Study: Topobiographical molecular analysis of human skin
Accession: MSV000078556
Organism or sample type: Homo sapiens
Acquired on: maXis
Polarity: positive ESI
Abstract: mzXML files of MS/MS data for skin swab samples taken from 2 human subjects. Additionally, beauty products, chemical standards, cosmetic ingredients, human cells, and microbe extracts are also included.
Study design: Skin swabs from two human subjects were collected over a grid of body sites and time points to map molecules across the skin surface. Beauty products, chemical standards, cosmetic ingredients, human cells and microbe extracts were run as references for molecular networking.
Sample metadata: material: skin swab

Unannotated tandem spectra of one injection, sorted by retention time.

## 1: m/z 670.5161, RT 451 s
above 50% of base peak at m/z 670.509, 283.262.
15-50% at m/z 653.482, 284.265.
4-15% at m/z 655.477, 654.486, 590.426, 589.428, 311.293, 285.270.

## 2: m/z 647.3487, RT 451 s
above 50% of base peak at m/z 647.340.
4-15% at m/z 567.448, 528.397, 527.391, 311.291.
below 4% at m/z 645.422, 567.392, 543.391, 529.393, 337.106, 285.280, 239.086, 142.938, 133.087.

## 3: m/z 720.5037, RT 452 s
above 50% of base peak at m/z 720.494.
4-15% at m/z 717.543, 716.961, 716.540, 463.249, 312.295, 311.292, 285.266, 284.264, 283.262.
below 4% at m/z 718.491, 464.252, 199.097, 115.078.

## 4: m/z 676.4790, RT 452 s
above 50% of base peak at m/z 673.520, 672.519, 419.226, 311.294, 285.270, 284.267.
15-50% at m/z 674.456, 420.228, 393.201, 365.133, 337.105, 333.182, 283.264, 133.089.

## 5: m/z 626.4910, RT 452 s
above 50% of base peak at m/z 626.483, 283.262.
15-50% at m/z 609.458, 284.265.
4-15% at m/z 610.463, 546.405, 545.401, 177.107.

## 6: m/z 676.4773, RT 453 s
above 50% of base peak at m/z 674.467, 673.518, 672.507, 420.230, 419.225, 365.133, 337.100, 331.171, 311.292, 283.265.
15-50% at m/z 673.446, 366.137, 338.110, 177.107.

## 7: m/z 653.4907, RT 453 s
above 50% of base peak at m/z 283.262.
15-50% at m/z 284.265.
4-15% at m/z 645.413, 642.933, 416.344, 338.104, 337.110, 327.289, 311.292, 285.265, 283.181, 221.134, 212.127, 133.083.

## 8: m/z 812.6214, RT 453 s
above 50% of base peak at m/z 716.553.
15-50% at m/z 810.502, 810.209, 796.593, 795.569, 717.554, 692.388, 311.294, 310.270, 309.279, 300.287, 283.263, 174.122, 121.097.

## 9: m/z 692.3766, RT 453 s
above 50% of base peak at m/z 692.367, 571.417.
15-50% at m/z 690.484, 689.991, 689.488, 572.421, 133.084.
4-15% at m/z 690.145, 681.476, 680.971, 312.294, 287.145, 265.164, 239.083.

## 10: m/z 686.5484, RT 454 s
above 50% of base peak at m/z 686.540, 589.428.
15-50% at m/z 669.515, 590.432, 571.412, 311.294, 265.167, 133.083.
4-15% at m/z 681.923, 611.479, 482.290, 299.733, 283.270, 229.217.

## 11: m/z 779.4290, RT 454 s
above 50% of base peak at m/z 779.420.
15-50% at m/z 660.477, 659.470.
4-15% at m/z 777.545, 699.528, 691.373, 680.480, 679.486, 678.490, 661.477, 323.242, 311.297, 283.270, 239.082.

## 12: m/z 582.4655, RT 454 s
above 50% of base peak at m/z 283.262.
15-50% at m/z 565.432, 284.265.
4-15% at m/z 566.432.

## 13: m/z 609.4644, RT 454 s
above 50% of base peak at m/z 283.261.
15-50% at m/z 311.291, 284.266, 233.175, 157.103.
4-15% at m/z 607.391, 565.428, 371.321, 337.128, 299.736, 241.126, 215.139, 185.115, 131.070.

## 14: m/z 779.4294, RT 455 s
above 50% of base peak at m/z 779.420.
15-50% at m/z 659.470.
4-15% at m/z 680.475, 679.488, 678.487, 677.477, 660.471, 311.293, 239.086.
below 4% at m/z 775.559, 770.460, 699.530, 309.275, 133.087.

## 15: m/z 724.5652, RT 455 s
above 50% of base peak at m/z 724.557.
15-50% at m/z 707.525.
4-15% at m/z 722.442, 721.492, 721.321, 708.541, 633.457, 629.494, 628.498, 381.106, 327.204, 221.135, 177.110, 133.085.

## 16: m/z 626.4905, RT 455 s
above 50% of base peak at m/z 283.261.
15-50% at m/z 626.483, 609.456, 284.266.
4-15% at m/z 623.955, 623.451, 617.414, 611.457, 285.271, 265.165, 221.138, 210.111, 177.114, 175.096.

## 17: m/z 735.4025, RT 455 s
above 50% of base peak at m/z 735.392.
15-50% at m/z 634.458, 616.445, 615.442.
4-15% at m/z 655.498, 635.472, 633.460, 484.992, 318.711, 311.292, 283.267, 173.158.
below 4% at m/z 425.877, 325.275.

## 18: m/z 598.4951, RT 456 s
above 50% of base peak at m/z 598.488.
15-50% at m/z 582.465, 581.462.
4-15% at m/z 593.930, 371.226, 327.199, 311.290, 299.293, 221.143, 177.110, 133.086.
below 4% at m/z 480.807, 161.117, 141.113.

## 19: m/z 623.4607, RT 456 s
above 50% of base peak at m/z 623.453.
4-15% at m/z 621.443, 615.441, 614.940, 546.397, 545.401, 283.261, 177.113, 133.086.
below 4% at m/z 621.402, 616.445, 377.206, 311.297, 144.078.

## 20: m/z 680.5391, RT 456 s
above 50% of base peak at m/z 680.532.
15-50% at m/z 663.502, 415.253.
4-15% at m/z 678.456, 664.504, 366.139, 365.128, 338.308, 337.306, 337.103, 311.286, 310.305, 177.106, 133.085.

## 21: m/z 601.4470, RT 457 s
above 50% of base peak at m/z 601.439.
15-50% at m/z 598.486.
4-15% at m/z 599.491, 593.431, 592.928, 581.456, 233.172, 221.131, 177.114, 133.085.
below 4% at m/z 599.925, 594.427, 593.930, 141.113.

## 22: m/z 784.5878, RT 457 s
above 50% of base peak at m/z 784.580, 309.278.
15-50% at m/z 310.282.
4-15% at m/z 781.620, 775.117, 768.723, 768.561, 767.544, 442.242, 441.221, 327.768, 285.262, 283.261, 133.084.

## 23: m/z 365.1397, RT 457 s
above 50% of base peak at m/z 365.135.
4-15% at m/z 201.097, 105.036.
below 4% at m/z 363.277, 363.190, 93.066.

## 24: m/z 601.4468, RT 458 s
above 50% of base peak at m/z 601.441.
15-50% at m/z 593.424, 592.926.
4-15% at m/z 599.489, 599.432, 599.364, 598.482, 594.420, 456.308, 441.218, 333.189, 283.262, 177.110, 133.084.

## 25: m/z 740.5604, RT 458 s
above 50% of base peak at m/z 740.550, 309.278.
15-50% at m/z 724.528, 723.523, 310.282, 231.193.
4-15% at m/z 738.990, 475.147, 459.239, 367.265, 311.288, 214.153, 127.112, 109.101.

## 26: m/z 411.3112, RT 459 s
above 50% of base peak at m/z 411.306.
15-50% at m/z 317.304.
4-15% at m/z 409.269, 409.217, 396.417, 327.304, 314.272, 301.149, 285.269, 205.035, 188.037, 187.028, 159.111, 107.069.

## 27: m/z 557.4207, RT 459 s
above 50% of base peak at m/z 549.400, 548.898.
15-50% at m/z 555.457, 555.417, 554.460, 554.412, 551.879, 551.376, 549.901, 373.099, 372.096, 133.085.
4-15% at m/z 371.104, 317.699.

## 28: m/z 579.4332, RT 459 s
above 50% of base peak at m/z 579.427.
15-50% at m/z 570.914.
4-15% at m/z 576.704, 573.357, 572.418, 571.415, 423.284, 377.200, 283.263, 221.139, 133.083, 115.074.
below 4% at m/z 124.084, 102.068.

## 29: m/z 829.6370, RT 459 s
above 50% of base peak at m/z 231.193, 173.153.
15-50% at m/z 117.090, 115.111.
4-15% at m/z 349.248, 347.278, 339.287, 311.293, 310.278, 309.279, 291.214, 289.237, 283.260, 233.174.

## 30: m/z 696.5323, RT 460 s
above 50% of base peak at m/z 696.529, 309.279.
15-50% at m/z 679.507, 310.283.
4-15% at m/z 694.469, 694.437, 336.741, 311.285, 267.148, 249.157, 223.142, 199.097, 177.106, 109.099.

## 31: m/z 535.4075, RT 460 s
above 50% of base peak at m/z 535.400.
15-50% at m/z 527.391, 526.885.
4-15% at m/z 530.370, 529.361, 528.388, 527.888, 283.255, 177.112, 133.084, 124.078.
below 4% at m/z 527.638, 415.261, 117.090.

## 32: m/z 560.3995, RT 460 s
above 50% of base peak at m/z 560.392, 557.913, 557.411.
15-50% at m/z 558.416, 551.876, 549.404, 548.897.
4-15% at m/z 552.377, 551.382, 549.907, 527.387, 221.136, 146.094, 133.085.

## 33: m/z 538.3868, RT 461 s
above 50% of base peak at m/z 538.380, 535.901, 535.401, 526.886.
15-50% at m/z 536.402, 530.362, 529.865, 529.364, 527.891, 527.387.
4-15% at m/z 528.393, 518.369, 177.113, 133.084.

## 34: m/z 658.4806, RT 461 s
above 50% of base peak at m/z 658.471.
15-50% at m/z 656.504, 133.085.
4-15% at m/z 655.431, 649.985, 555.840, 534.534, 455.346, 381.276, 340.291, 327.209, 177.108, 155.104, 131.078.

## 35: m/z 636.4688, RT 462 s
above 50% of base peak at m/z 636.464.
15-50% at m/z 133.083.
4-15% at m/z 631.193, 627.946, 619.476, 371.229, 365.142, 337.318, 305.158, 283.267, 177.110, 134.089, 125.135, 95.085.

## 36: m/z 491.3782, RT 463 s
above 50% of base peak at m/z 491.371, 482.858.
15-50% at m/z 485.337, 483.863, 483.358.
4-15% at m/z 486.340, 485.837, 481.258, 377.208, 373.207, 371.236, 370.734, 177.111, 133.083.

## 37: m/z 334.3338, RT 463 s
above 50% of base peak at m/z 149.057, 107.070.
15-50% at m/z 332.341, 318.316, 317.304, 301.253, 265.082, 253.083, 199.086, 111.116, 105.031.
4-15% at m/z 150.060.

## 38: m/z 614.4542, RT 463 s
above 50% of base peak at m/z 614.447.
4-15% at m/z 612.480, 607.439, 606.441, 605.936, 311.291, 133.084, 102.069.
below 4% at m/z 612.919, 612.383, 608.402, 606.930, 594.044, 97.103.

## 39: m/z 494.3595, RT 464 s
above 50% of base peak at m/z 491.374, 485.338, 483.362, 482.858.
15-50% at m/z 492.373, 491.874, 486.340, 485.838, 483.862, 133.085.
4-15% at m/z 373.714, 373.214, 370.736, 298.172.

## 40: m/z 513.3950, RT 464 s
above 50% of base peak at m/z 513.388, 504.870.
15-50% at m/z 511.391, 507.851, 507.348, 505.374, 157.119, 133.085.
4-15% at m/z 510.392, 506.366, 505.870, 503.370, 499.357, 377.204.

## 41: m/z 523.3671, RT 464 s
above 50% of base peak at m/z 309.279, 177.113.
15-50% at m/z 521.464, 521.336, 497.328, 479.387, 441.360, 342.280, 247.143, 242.855, 213.188, 189.037, 139.005, 133.082.

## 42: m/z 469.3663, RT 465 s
above 50% of base peak at m/z 463.324, 461.349, 460.847.
15-50% at m/z 463.828, 461.850, 351.201, 133.086.
4-15% at m/z 464.326, 453.340, 452.832, 452.331, 348.722, 340.206, 313.310.

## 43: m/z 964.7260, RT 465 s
above 50% of base peak at m/z 964.712.
4-15% at m/z 962.691, 962.580, 961.591, 947.690, 892.607, 523.374, 311.298, 239.210, 199.170, 133.090.
below 4% at m/z 816.428, 450.981, 233.087.

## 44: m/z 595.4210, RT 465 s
above 50% of base peak at m/z 592.935, 592.435.
15-50% at m/z 593.435, 586.407, 584.420, 583.921, 311.295.
4-15% at m/z 592.359, 589.907, 584.921, 485.355, 312.291, 221.135, 133.085.

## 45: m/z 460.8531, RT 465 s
above 50% of base peak at m/z 460.846.
15-50% at m/z 452.833, 452.334, 443.372, 425.323, 340.210, 313.273, 309.277, 243.147, 221.136.
4-15% at m/z 348.716, 276.168, 199.134, 133.085.

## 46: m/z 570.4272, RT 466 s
above 50% of base peak at m/z 570.421.
15-50% at m/z 561.905.
4-15% at m/z 568.448, 564.882, 562.911, 562.409, 133.085.
below 4% at m/z 565.384, 564.383, 553.394, 376.801, 177.111, 166.089, 111.117.

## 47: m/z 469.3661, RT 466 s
above 50% of base peak at m/z 463.326, 461.346, 460.848.
15-50% at m/z 463.823, 461.855, 452.830, 349.216, 340.211, 254.143, 177.111.
4-15% at m/z 462.343, 377.206, 357.341, 133.088.

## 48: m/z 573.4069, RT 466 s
above 50% of base peak at m/z 573.400, 571.425, 570.924, 570.422.
15-50% at m/z 564.382, 562.411, 561.904, 311.294, 133.085.
4-15% at m/z 567.878, 564.888, 562.910, 312.310, 177.113.

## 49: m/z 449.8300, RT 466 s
above 50% of base peak at m/z 449.824, 441.811, 441.308, 438.832.
15-50% at m/z 447.843, 447.346, 442.315, 439.335, 430.321, 329.188, 318.196, 274.171, 133.084.
4-15% at m/z 439.830.

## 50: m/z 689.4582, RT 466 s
above 50% of base peak at m/z 686.470, 311.294.
15-50% at m/z 689.452, 687.471, 686.971, 312.299.
4-15% at m/z 677.957, 553.359, 523.269, 309.277, 177.109, 133.083, 111.043, 99.046.

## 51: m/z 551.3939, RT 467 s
above 50% of base peak at m/z 551.389, 548.908, 548.409.
15-50% at m/z 549.408, 542.369, 540.898, 540.395, 539.896.
4-15% at m/z 542.874, 541.397, 339.323, 311.296, 177.109, 133.084.

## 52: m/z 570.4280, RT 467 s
above 50% of base peak at m/z 568.459, 562.411, 561.911, 560.363, 311.288, 283.266, 133.085.
15-50% at m/z 567.336, 564.391, 563.054, 489.776, 481.268, 265.257, 186.122.

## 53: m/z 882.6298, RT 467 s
above 50% of base peak at m/z 882.619.
15-50% at m/z 878.674.
4-15% at m/z 879.670, 877.676, 835.506, 802.473, 434.764, 289.234, 283.261, 231.194, 231.097, 173.151, 117.090, 115.108.

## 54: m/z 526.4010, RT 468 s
above 50% of base peak at m/z 526.394, 517.880.
15-50% at m/z 520.863, 520.358, 518.382.
4-15% at m/z 523.356, 521.361, 518.887, 392.747, 133.085.
below 4% at m/z 524.450, 524.422, 524.362, 519.384.

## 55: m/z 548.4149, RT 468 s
above 50% of base peak at m/z 548.408.
15-50% at m/z 540.395, 539.896.
4-15% at m/z 543.379, 542.871, 542.369, 540.898, 471.368, 415.261, 311.296, 177.111, 133.086, 102.066, 95.083.

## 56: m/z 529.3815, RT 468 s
above 50% of base peak at m/z 526.894, 526.395, 518.384, 517.881.
15-50% at m/z 527.396, 520.858, 520.358, 518.883, 133.085.
4-15% at m/z 519.382, 392.748, 384.741, 339.324, 177.112.

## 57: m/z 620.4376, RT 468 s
above 50% of base peak at m/z 311.294.
15-50% at m/z 312.296.
4-15% at m/z 614.392, 612.421, 611.913, 133.085.

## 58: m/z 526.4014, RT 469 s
above 50% of base peak at m/z 526.394, 517.881.
15-50% at m/z 520.357, 518.382.
4-15% at m/z 520.857, 519.386, 518.885, 384.235, 221.136, 133.085.
below 4% at m/z 395.221, 384.735, 339.288, 311.295.

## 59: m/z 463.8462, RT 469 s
above 50% of base peak at m/z 463.841, 383.312.
15-50% at m/z 455.827, 455.326, 453.353, 452.849, 384.315, 243.177, 231.195, 214.152, 173.152.
4-15% at m/z 185.130, 117.090, 115.113.

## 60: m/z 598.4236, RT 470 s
above 50% of base peak at m/z 598.416, 311.293.
4-15% at m/z 592.380, 590.911, 590.403, 589.901, 312.298, 133.087.
